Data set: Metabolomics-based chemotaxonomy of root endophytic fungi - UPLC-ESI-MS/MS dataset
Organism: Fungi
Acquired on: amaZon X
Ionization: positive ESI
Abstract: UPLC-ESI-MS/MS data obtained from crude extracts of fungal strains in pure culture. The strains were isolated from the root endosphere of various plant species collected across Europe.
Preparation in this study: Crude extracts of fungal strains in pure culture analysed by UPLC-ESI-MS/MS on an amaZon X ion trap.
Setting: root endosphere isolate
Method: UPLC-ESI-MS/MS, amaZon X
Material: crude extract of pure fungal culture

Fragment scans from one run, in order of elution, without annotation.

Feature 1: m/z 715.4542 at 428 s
<peaks>
384.9915 / 100
385.9899 / 26
365.9153 / 24
323.9427 / 19
383.9430 / 18
366.9547 / 16
230.8400 / 8
383.0284 / 8
556.0984 / 6
697.2114 / 5
321.9997 / 5
371.8313 / 5
324.9944 / 5
544.0199 / 4
272.8160 / 4
525.8670 / 4
543.1185 / 4
397.8950 / 4
</peaks>

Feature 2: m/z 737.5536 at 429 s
<peaks>
429.1344 / 100
591.2733 / 71
411.1183 / 51
430.0850 / 24
719.2018 / 22
406.0121 / 20
718.1614 / 17
487.9326 / 17
592.3111 / 13
720.2333 / 12
381.1058 / 11
406.9131 / 11
393.0932 / 10
384.9606 / 10
701.1209 / 9
607.1169 / 9
718.4778 / 9
617.0626 / 8
</peaks>

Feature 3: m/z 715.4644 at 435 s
<peaks>
384.9541 / 100
696.3430 / 89
365.9725 / 41
695.1082 / 40
697.1133 / 30
698.1177 / 28
382.9618 / 26
697.3381 / 26
626.0602 / 25
383.9396 / 24
442.9988 / 23
556.0072 / 22
696.8324 / 21
579.1314 / 20
683.2515 / 20
678.2824 / 19
564.9916 / 19
385.9078 / 19
</peaks>

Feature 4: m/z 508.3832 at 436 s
<peaks>
396.1227 / 100
380.1026 / 87
488.1261 / 60
341.0685 / 60
375.9708 / 48
366.1229 / 47
424.0019 / 44
284.6893 / 44
488.9855 / 44
377.0405 / 44
381.3662 / 44
347.0383 / 42
465.1157 / 39
196.1157 / 37
341.9089 / 33
371.8345 / 32
342.8966 / 31
472.0357 / 30
</peaks>

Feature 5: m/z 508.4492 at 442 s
<peaks>
380.1752 / 100
370.8384 / 95
491.0481 / 82
489.1182 / 78
488.1301 / 75
366.8970 / 75
489.9867 / 74
397.2137 / 72
400.9904 / 68
396.0471 / 68
465.0153 / 63
334.8708 / 57
426.9592 / 55
246.8533 / 53
268.1085 / 51
355.9894 / 48
340.9593 / 44
346.9905 / 42
</peaks>

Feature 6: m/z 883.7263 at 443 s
<peaks>
864.3101 / 100
591.2626 / 84
429.0738 / 78
865.4324 / 47
863.2197 / 42
737.2918 / 37
866.2735 / 35
411.1588 / 33
852.0557 / 27
635.2282 / 26
763.1246 / 25
667.2722 / 23
801.3354 / 20
393.0980 / 19
791.1528 / 19
524.0557 / 19
650.2819 / 19
384.9594 / 19
</peaks>

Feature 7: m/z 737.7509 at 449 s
<peaks>
429.1071 / 100
591.2678 / 51
411.1296 / 36
430.0768 / 24
592.2705 / 15
719.3199 / 11
381.1150 / 9
412.1554 / 9
393.0338 / 8
718.2902 / 8
717.2840 / 6
573.2410 / 6
557.1786 / 5
295.0781 / 5
694.2408 / 5
625.0492 / 4
720.3170 / 4
539.1555 / 4
</peaks>

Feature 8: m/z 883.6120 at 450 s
<peaks>
864.2360 / 100
849.2192 / 62
626.3329 / 60
429.1069 / 56
865.2767 / 51
863.1788 / 49
822.3340 / 48
753.2618 / 47
840.3373 / 43
821.2274 / 41
706.4607 / 38
810.2166 / 38
866.3011 / 38
775.3214 / 35
692.0219 / 35
747.1149 / 34
661.0480 / 33
524.3033 / 32
</peaks>

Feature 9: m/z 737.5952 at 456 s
<peaks>
429.0878 / 100
591.2738 / 59
411.0881 / 57
592.3239 / 27
430.1395 / 26
719.0315 / 18
675.3448 / 18
717.2241 / 17
719.2916 / 16
718.1321 / 16
720.2802 / 15
573.1818 / 14
695.3802 / 13
701.1296 / 13
718.3150 / 12
327.0457 / 11
394.1323 / 10
562.1158 / 10
</peaks>

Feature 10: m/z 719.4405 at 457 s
<peaks>
700.2643 / 100
701.2050 / 71
699.0972 / 65
702.1757 / 55
619.2786 / 41
641.2147 / 40
595.6470 / 40
471.0016 / 35
383.9162 / 35
385.8503 / 34
683.3080 / 32
541.8749 / 30
471.9087 / 29
628.1292 / 29
426.2263 / 29
474.9908 / 27
699.5499 / 27
542.8044 / 26
</peaks>

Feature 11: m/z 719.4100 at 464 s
<peaks>
386.9821 / 100
546.1245 / 66
702.1715 / 51
577.1663 / 43
700.2811 / 43
540.1826 / 41
699.2697 / 38
575.0715 / 36
541.1408 / 35
405.8900 / 32
544.0524 / 30
412.1313 / 30
385.9281 / 29
574.2101 / 27
702.3591 / 24
387.9336 / 22
559.1184 / 21
607.1735 / 20
</peaks>

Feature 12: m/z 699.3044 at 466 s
<peaks>
681.2901 / 100
386.8818 / 100
680.1827 / 86
518.0111 / 86
610.1833 / 86
519.2403 / 85
682.1742 / 82
599.2682 / 73
682.4647 / 72
341.8675 / 66
516.0307 / 65
458.1120 / 61
547.0846 / 57
523.9899 / 57
609.0309 / 57
349.0841 / 53
505.9905 / 51
647.0533 / 51
</peaks>

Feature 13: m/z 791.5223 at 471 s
<peaks>
515.1439 / 100
659.2672 / 77
773.2544 / 48
771.1526 / 39
719.3139 / 34
772.2764 / 33
516.1770 / 31
748.3611 / 19
743.0718 / 18
754.1092 / 17
496.9717 / 17
479.0028 / 16
758.0623 / 16
660.2440 / 15
692.4040 / 14
539.1469 / 14
569.1627 / 14
458.8247 / 13
</peaks>

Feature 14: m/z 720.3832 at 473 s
<peaks>
701.3279 / 100
702.2852 / 79
703.2739 / 51
567.9963 / 46
608.0768 / 44
335.9585 / 40
304.9681 / 39
574.2428 / 38
664.2880 / 36
503.9913 / 31
701.8984 / 30
631.1633 / 30
555.2245 / 30
508.9776 / 29
437.0102 / 29
685.0939 / 29
672.0580 / 29
674.1469 / 28
</peaks>

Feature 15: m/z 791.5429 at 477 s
<peaks>
436.9778 / 100
772.4299 / 100
771.1965 / 91
773.3244 / 87
477.0195 / 54
374.9716 / 51
377.1748 / 43
749.7419 / 37
754.0768 / 37
503.0710 / 36
446.0225 / 36
728.2495 / 35
663.1496 / 32
659.5530 / 30
628.2037 / 29
653.3036 / 29
770.7417 / 29
417.8711 / 29
</peaks>

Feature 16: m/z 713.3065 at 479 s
<peaks>
641.1760 / 100
694.0811 / 87
677.2177 / 82
693.2267 / 73
694.3555 / 60
642.2289 / 50
695.2606 / 43
495.1459 / 42
423.0499 / 33
399.8969 / 32
368.9811 / 31
440.9622 / 30
633.4556 / 29
578.2702 / 28
666.0780 / 27
608.1162 / 26
581.0023 / 26
598.9109 / 24
</peaks>

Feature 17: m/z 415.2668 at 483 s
<peaks>
119.0443 / 100
133.0321 / 22
294.9039 / 19
120.0533 / 12
396.9780 / 11
246.9856 / 10
278.9028 / 6
258.9546 / 6
126.9797 / 5
276.9626 / 4
150.8155 / 3
397.8668 / 3
250.9988 / 3
122.9276 / 2
297.0226 / 2
151.0482 / 2
276.7300 / 2
202.9876 / 2
</peaks>

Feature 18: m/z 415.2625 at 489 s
<peaks>
119.0601 / 100
294.8683 / 21
276.9703 / 13
397.0060 / 10
132.9942 / 10
126.9787 / 10
120.0768 / 7
117.0116 / 6
246.9801 / 6
278.9679 / 6
258.9690 / 5
134.0541 / 3
151.0244 / 3
129.0398 / 2
115.0561 / 2
277.9661 / 2
292.9437 / 2
342.2091 / 1
</peaks>

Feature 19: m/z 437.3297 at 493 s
<peaks>
302.9752 / 100
416.8712 / 35
273.0602 / 34
342.9738 / 28
420.9280 / 22
316.9699 / 20
325.0787 / 17
378.1520 / 16
303.9283 / 16
340.1470 / 15
419.0131 / 14
400.1214 / 13
260.8656 / 13
129.0532 / 13
377.9284 / 12
205.0532 / 12
421.3679 / 11
351.1465 / 10
</peaks>

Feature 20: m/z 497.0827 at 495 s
<peaks>
407.0226 / 100
372.9867 / 77
479.9939 / 66
465.0458 / 65
277.0591 / 60
233.8342 / 54
334.8349 / 53
365.8663 / 51
383.9506 / 49
477.7468 / 46
316.0219 / 43
415.9008 / 41
340.0224 / 40
477.1744 / 38
335.0607 / 37
479.2408 / 37
452.8655 / 37
450.8969 / 36
</peaks>

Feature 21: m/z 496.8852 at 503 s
<peaks>
415.9758 / 100
477.1742 / 57
442.9465 / 35
296.9938 / 30
317.0411 / 26
478.9162 / 26
478.0079 / 25
346.8033 / 22
242.8968 / 21
385.0862 / 20
377.3211 / 19
413.8563 / 17
337.3662 / 17
277.0168 / 17
298.2070 / 17
480.0316 / 13
342.8969 / 13
347.7721 / 13
</peaks>

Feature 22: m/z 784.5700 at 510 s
<peaks>
488.9798 / 100
765.3189 / 62
648.1472 / 56
490.0491 / 43
320.9171 / 35
766.2508 / 34
764.1011 / 30
350.9389 / 29
351.8155 / 27
487.9775 / 26
766.8746 / 26
763.8665 / 25
649.1853 / 20
764.3418 / 19
747.3498 / 19
437.0002 / 19
514.1661 / 18
487.0307 / 18
</peaks>

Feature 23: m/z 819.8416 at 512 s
<peaks>
515.1095 / 100
659.2716 / 59
719.2786 / 44
799.2939 / 27
516.0804 / 21
530.9820 / 20
801.3640 / 14
802.2951 / 13
339.0721 / 11
660.1047 / 9
455.0261 / 9
759.4092 / 8
800.1799 / 8
488.8977 / 7
403.0350 / 7
720.2748 / 7
760.3326 / 7
531.2025 / 7
</peaks>

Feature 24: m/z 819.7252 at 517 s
<peaks>
783.3361 / 100
515.0780 / 92
673.2823 / 85
800.3492 / 83
719.2816 / 81
431.9509 / 70
422.9288 / 65
315.8972 / 56
602.2556 / 55
757.2114 / 55
594.0599 / 50
801.2187 / 49
449.0336 / 47
735.2347 / 47
680.8149 / 46
400.0537 / 45
799.4617 / 43
639.2733 / 42
</peaks>

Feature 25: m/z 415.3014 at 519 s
<peaks>
118.9781 / 100
151.0706 / 59
397.9143 / 34
294.9462 / 29
396.9942 / 23
169.0113 / 21
270.9664 / 18
215.9594 / 17
119.0791 / 16
126.9863 / 15
399.1155 / 13
253.0139 / 12
398.2564 / 12
322.2721 / 11
132.9977 / 10
362.9591 / 10
314.0241 / 10
276.8970 / 9
</peaks>

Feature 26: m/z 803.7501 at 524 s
<peaks>
389.0233 / 100
575.2343 / 80
743.3954 / 57
576.1981 / 20
744.4300 / 20
389.9823 / 18
699.4404 / 10
641.3470 / 7
438.0689 / 4
437.0895 / 3
745.3878 / 3
391.0287 / 3
413.0909 / 3
700.4546 / 2
227.0639 / 2
577.3503 / 2
801.5010 / 2
581.1816 / 2
</peaks>

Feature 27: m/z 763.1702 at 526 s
<peaks>
228.9687 / 100
743.3698 / 33
436.9725 / 33
744.3269 / 31
337.0074 / 20
582.8965 / 19
560.2297 / 18
716.1298 / 18
646.4005 / 14
746.1368 / 13
531.1223 / 13
627.3226 / 12
725.2618 / 12
585.1227 / 12
731.2197 / 12
628.2175 / 11
320.9474 / 11
659.2720 / 11
</peaks>

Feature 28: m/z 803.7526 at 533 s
<peaks>
389.0239 / 100
575.2382 / 72
743.4019 / 65
744.3995 / 25
390.0098 / 19
576.2046 / 18
699.4227 / 18
437.0385 / 10
641.3414 / 9
700.4369 / 6
515.1844 / 4
642.2578 / 4
745.4276 / 3
785.3834 / 3
797.5200 / 3
438.0723 / 3
413.0697 / 2
600.9862 / 2
</peaks>

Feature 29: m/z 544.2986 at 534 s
<peaks>
409.1698 / 100
355.8657 / 87
391.1167 / 52
524.1564 / 47
168.9981 / 47
354.8880 / 39
410.9584 / 37
525.1630 / 37
393.0080 / 33
526.0935 / 28
356.0740 / 26
187.9077 / 24
410.1070 / 22
267.0504 / 22
354.6685 / 19
363.2442 / 17
523.9327 / 17
485.9594 / 17
</peaks>

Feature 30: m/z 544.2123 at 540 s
<peaks>
409.1161 / 100
391.0891 / 49
410.1529 / 42
411.1448 / 12
525.1108 / 12
524.2972 / 11
285.0876 / 10
391.2390 / 8
505.0826 / 8
459.9295 / 7
266.9810 / 7
324.0846 / 6
222.9593 / 5
362.9924 / 5
364.0825 / 5
483.7100 / 5
419.9284 / 5
403.3656 / 5
</peaks>

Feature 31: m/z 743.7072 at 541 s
<peaks>
575.1990 / 100
723.3153 / 91
388.8838 / 36
576.1924 / 32
379.9696 / 21
724.2177 / 20
675.3357 / 19
557.1392 / 19
619.2485 / 19
725.2457 / 18
501.9601 / 17
726.3088 / 16
637.2472 / 16
601.4199 / 15
714.3425 / 15
348.8972 / 15
617.3074 / 14
374.8976 / 13
</peaks>

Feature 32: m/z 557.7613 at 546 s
<peaks>
521.3418 / 100
539.3337 / 99
540.2950 / 40
522.3065 / 37
423.2299 / 24
401.1898 / 24
415.1987 / 21
503.3737 / 18
459.2012 / 16
437.1254 / 16
409.1646 / 15
429.1714 / 13
299.1497 / 12
331.1136 / 12
279.1325 / 12
473.3189 / 12
487.2338 / 11
419.1189 / 11
</peaks>

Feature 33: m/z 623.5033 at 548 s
<peaks>
603.2592 / 100
605.2597 / 95
423.0330 / 57
604.2496 / 54
493.0923 / 50
569.2142 / 50
368.9096 / 47
354.9010 / 47
551.1666 / 45
495.1159 / 34
308.9130 / 29
606.2349 / 27
621.2646 / 27
477.0741 / 26
337.0254 / 23
552.0934 / 23
352.9854 / 22
602.8479 / 19
</peaks>

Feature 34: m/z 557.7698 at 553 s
<peaks>
539.2467 / 100
511.1290 / 74
538.1876 / 63
521.2745 / 55
537.3512 / 52
414.9571 / 43
512.2023 / 39
540.1740 / 39
168.9814 / 38
533.5531 / 36
496.9128 / 34
328.1791 / 33
423.3335 / 33
475.1166 / 32
522.1193 / 31
354.9594 / 29
229.0792 / 28
319.2368 / 28
</peaks>

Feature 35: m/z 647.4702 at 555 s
<peaks>
603.2906 / 100
627.3264 / 92
629.2877 / 90
628.2001 / 82
611.1415 / 52
600.2675 / 44
601.1234 / 41
463.0636 / 40
334.9659 / 39
378.1999 / 38
601.2853 / 34
537.0840 / 32
610.2237 / 32
602.1545 / 31
318.1663 / 29
563.0746 / 28
604.0549 / 26
375.1698 / 26
</peaks>

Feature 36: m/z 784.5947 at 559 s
<peaks>
749.2845 / 100
700.0708 / 93
602.4229 / 82
486.9386 / 80
764.4596 / 79
766.1385 / 79
703.1501 / 78
467.1783 / 49
751.7115 / 48
766.5898 / 46
765.4341 / 46
557.2433 / 43
701.9463 / 43
719.3961 / 43
767.3354 / 40
360.9522 / 40
625.1826 / 40
542.0206 / 40
</peaks>

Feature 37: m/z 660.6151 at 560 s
<peaks>
457.0714 / 100
228.9890 / 91
456.4842 / 32
643.2748 / 23
641.3571 / 14
642.2142 / 13
228.0310 / 13
576.0460 / 11
523.0865 / 11
601.2031 / 11
640.2773 / 11
532.1963 / 10
612.1154 / 10
427.0845 / 9
425.1696 / 9
619.3478 / 9
474.6846 / 9
570.3632 / 9
</peaks>

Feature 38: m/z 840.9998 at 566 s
<peaks>
823.4798 / 100
824.4630 / 43
277.0412 / 13
320.9908 / 10
735.3663 / 10
779.4868 / 8
278.1152 / 7
441.0581 / 7
299.0124 / 6
279.0413 / 6
822.4346 / 5
780.3757 / 4
342.9980 / 4
265.0023 / 4
822.8351 / 4
711.1424 / 4
711.4352 / 3
559.1877 / 3
</peaks>

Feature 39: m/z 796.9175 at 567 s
<peaks>
779.4454 / 100
780.3692 / 29
277.0977 / 18
321.0696 / 16
667.2919 / 10
735.4176 / 7
397.0272 / 6
299.0118 / 5
352.9926 / 5
308.9884 / 5
691.4199 / 4
264.9795 / 4
668.2996 / 4
778.5780 / 3
220.9267 / 3
343.0644 / 3
515.1864 / 3
441.0143 / 3
</peaks>

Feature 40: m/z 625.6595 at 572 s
<peaks>
375.0145 / 100
513.1047 / 89
553.1681 / 59
287.0112 / 58
390.9853 / 55
418.9788 / 40
270.9825 / 34
242.9391 / 23
514.0753 / 19
300.9818 / 19
347.0841 / 16
554.0829 / 13
258.9792 / 12
212.9975 / 12
420.0710 / 11
272.0223 / 11
257.0218 / 11
606.3300 / 10
</peaks>

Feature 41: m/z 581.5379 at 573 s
<peaks>
330.9947 / 100
469.0434 / 98
242.9872 / 62
509.1702 / 54
286.9724 / 46
198.9928 / 38
470.1085 / 38
347.0179 / 32
270.9822 / 26
375.0369 / 23
303.0042 / 18
212.9480 / 16
510.1480 / 14
562.1660 / 12
170.9554 / 11
215.0447 / 10
331.9952 / 10
333.0105 / 10
</peaks>

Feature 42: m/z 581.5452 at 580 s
<peaks>
469.0299 / 100
331.0085 / 71
509.1316 / 49
243.0124 / 37
561.2280 / 36
347.0212 / 30
271.0159 / 26
198.9884 / 26
287.0036 / 25
470.0454 / 22
375.0395 / 21
331.9960 / 14
510.1467 / 13
314.9891 / 12
170.9722 / 12
226.9806 / 12
562.2706 / 9
256.9633 / 9
</peaks>

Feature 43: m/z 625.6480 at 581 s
<peaks>
375.0258 / 100
513.1382 / 100
553.1652 / 96
286.9930 / 58
391.0130 / 37
271.0200 / 35
243.0538 / 30
605.3391 / 30
554.2037 / 24
376.0500 / 23
419.0230 / 23
514.1317 / 20
315.0904 / 20
198.9878 / 18
331.0379 / 18
606.2570 / 16
346.9749 / 16
257.0421 / 14
</peaks>

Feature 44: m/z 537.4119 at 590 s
<peaks>
425.0602 / 100
286.9456 / 49
518.1661 / 42
331.0580 / 36
464.9838 / 33
271.0214 / 26
198.9367 / 25
258.9243 / 20
170.9587 / 18
519.2125 / 18
214.9252 / 18
264.0908 / 17
154.9915 / 14
452.9283 / 14
271.7859 / 13
287.9435 / 13
425.9888 / 12
243.0293 / 11
</peaks>

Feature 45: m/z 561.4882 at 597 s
<peaks>
359.0015 / 100
471.1232 / 90
277.0545 / 50
431.0350 / 50
372.9363 / 26
543.1639 / 26
472.1298 / 24
360.0051 / 17
402.9952 / 17
479.0339 / 15
515.1870 / 13
278.0315 / 13
373.8730 / 12
541.2159 / 12
426.1364 / 11
516.1132 / 11
448.0534 / 11
544.1634 / 11
</peaks>

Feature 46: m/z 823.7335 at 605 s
<peaks>
623.1894 / 100
769.3247 / 93
751.2991 / 55
423.0289 / 40
569.1848 / 39
677.2766 / 37
477.0908 / 34
624.2189 / 28
711.3594 / 24
770.2114 / 24
752.3043 / 23
695.2150 / 20
641.1831 / 19
750.4352 / 18
678.3716 / 15
441.0188 / 14
424.0325 / 11
625.3224 / 10
</peaks>

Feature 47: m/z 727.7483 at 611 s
<peaks>
641.3044 / 100
463.0675 / 53
642.2590 / 50
601.2164 / 34
479.0829 / 22
286.9713 / 18
375.0194 / 17
507.1567 / 12
434.9800 / 12
643.3280 / 11
271.0013 / 10
655.3071 / 9
602.1906 / 9
464.0856 / 8
331.0465 / 7
242.9983 / 7
315.0257 / 6
669.3629 / 6
</peaks>

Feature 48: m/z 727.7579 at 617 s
<peaks>
641.2735 / 100
463.0236 / 55
601.2018 / 55
642.2292 / 38
507.0793 / 24
479.0564 / 23
330.9732 / 18
286.9214 / 17
375.0131 / 16
602.1868 / 16
419.0662 / 11
643.2945 / 11
390.9667 / 10
708.3889 / 10
655.3481 / 9
271.0967 / 8
314.9556 / 8
508.1877 / 8
</peaks>

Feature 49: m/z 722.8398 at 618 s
<peaks>
705.3677 / 100
706.4035 / 18
291.0801 / 14
661.4388 / 8
247.1236 / 8
335.0862 / 8
703.3121 / 8
579.1876 / 7
641.2841 / 7
704.4263 / 4
630.3195 / 4
353.0039 / 4
529.0536 / 3
255.0044 / 3
377.0422 / 3
292.1263 / 3
573.2504 / 3
702.3110 / 3
</peaks>

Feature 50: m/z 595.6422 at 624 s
<peaks>
469.0347 / 100
509.1018 / 66
331.0152 / 61
576.2923 / 35
510.1150 / 28
227.0420 / 22
374.9969 / 22
242.9691 / 21
470.1071 / 21
199.0190 / 17
514.0693 / 15
314.9533 / 13
287.1159 / 13
332.9526 / 13
346.9583 / 12
295.0546 / 12
413.9557 / 11
183.0218 / 11
</peaks>

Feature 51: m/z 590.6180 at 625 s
<peaks>
573.2471 / 100
574.2427 / 14
291.1032 / 11
509.1466 / 9
446.9618 / 7
334.9241 / 6
335.1404 / 5
292.1049 / 5
571.4785 / 5
254.9743 / 4
529.2579 / 4
553.1801 / 3
448.0712 / 3
241.1779 / 3
478.1155 / 3
234.9235 / 3
486.3133 / 3
236.0870 / 3
</peaks>

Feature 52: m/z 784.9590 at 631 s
<peaks>
781.5232 / 100
782.5309 / 41
667.3616 / 18
668.3203 / 17
685.3352 / 11
779.4237 / 11
764.2401 / 7
669.3609 / 5
286.9634 / 4
507.1636 / 4
643.3143 / 4
647.2937 / 4
686.3547 / 4
479.0177 / 4
645.3270 / 4
649.5004 / 4
651.2554 / 4
767.3466 / 4
</peaks>

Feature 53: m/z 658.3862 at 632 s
<peaks>
641.3950 / 100
640.3185 / 66
584.2811 / 49
459.1005 / 21
642.3509 / 20
640.9460 / 14
639.3973 / 10
315.0682 / 9
265.0308 / 8
638.2791 / 6
308.9843 / 6
270.8724 / 6
642.5759 / 6
221.1281 / 5
597.3155 / 5
553.2445 / 5
415.0711 / 5
352.9772 / 5
</peaks>

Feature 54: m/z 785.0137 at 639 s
<peaks>
565.1870 / 100
767.4447 / 100
781.4656 / 87
779.4586 / 57
685.2437 / 51
782.5308 / 50
766.3157 / 48
229.0193 / 46
766.8539 / 34
667.3315 / 30
583.3365 / 26
668.3480 / 26
686.2665 / 25
685.4465 / 25
695.3607 / 24
767.0721 / 24
507.0532 / 24
337.1093 / 23
</peaks>

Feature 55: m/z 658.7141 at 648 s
<peaks>
641.3625 / 100
459.0811 / 19
642.2893 / 17
597.2960 / 8
315.0715 / 5
460.0552 / 5
553.3350 / 5
353.0327 / 4
309.0390 / 4
265.0141 / 4
270.9545 / 4
221.0303 / 4
638.4797 / 4
509.2597 / 3
598.3841 / 3
371.1023 / 3
640.6873 / 3
283.0427 / 3
</peaks>

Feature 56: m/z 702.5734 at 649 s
<peaks>
685.3798 / 100
503.0983 / 24
686.3649 / 21
682.6710 / 16
221.0322 / 9
641.4365 / 8
684.6117 / 7
353.0208 / 7
683.4581 / 6
667.4073 / 6
597.3549 / 5
309.0086 / 5
271.0828 / 5
315.0104 / 5
215.0172 / 4
597.1161 / 4
264.9474 / 4
465.1408 / 4
</peaks>

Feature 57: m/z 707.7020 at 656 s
<peaks>
525.1436 / 100
705.3718 / 71
687.3751 / 67
688.4802 / 43
493.1296 / 40
477.1557 / 38
449.1969 / 30
228.9529 / 27
574.4189 / 26
619.3252 / 20
663.4980 / 20
463.0400 / 17
633.1739 / 17
569.1577 / 17
526.1584 / 17
604.2585 / 17
516.3341 / 17
473.1468 / 17
</peaks>

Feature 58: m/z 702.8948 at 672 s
<peaks>
685.3726 / 100
686.4059 / 20
503.0994 / 20
684.7355 / 6
315.1161 / 6
314.8228 / 5
597.3859 / 4
641.3293 / 4
397.0314 / 3
445.9192 / 3
352.9635 / 3
354.0441 / 3
309.0117 / 3
220.9989 / 3
327.0118 / 3
504.1506 / 3
265.0248 / 2
264.7043 / 2
</peaks>

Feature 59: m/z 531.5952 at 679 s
<peaks>
512.2397 / 100
487.2475 / 27
348.8836 / 25
511.2685 / 20
396.0844 / 16
469.2153 / 13
339.0528 / 12
409.1482 / 11
458.0226 / 9
267.9907 / 9
293.1159 / 6
270.9555 / 6
483.4911 / 6
349.9589 / 6
514.2766 / 6
512.8346 / 5
222.7721 / 4
488.1819 / 4
</peaks>

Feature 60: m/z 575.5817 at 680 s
<peaks>
395.1766 / 100
372.2093 / 99
557.1793 / 68
556.2753 / 67
555.2699 / 58
392.8345 / 53
373.0537 / 44
429.1155 / 42
425.1417 / 41
469.1372 / 40
237.1467 / 40
548.2723 / 39
489.1483 / 32
393.0619 / 30
277.0218 / 29
479.1781 / 29
492.3965 / 28
529.4595 / 27
</peaks>
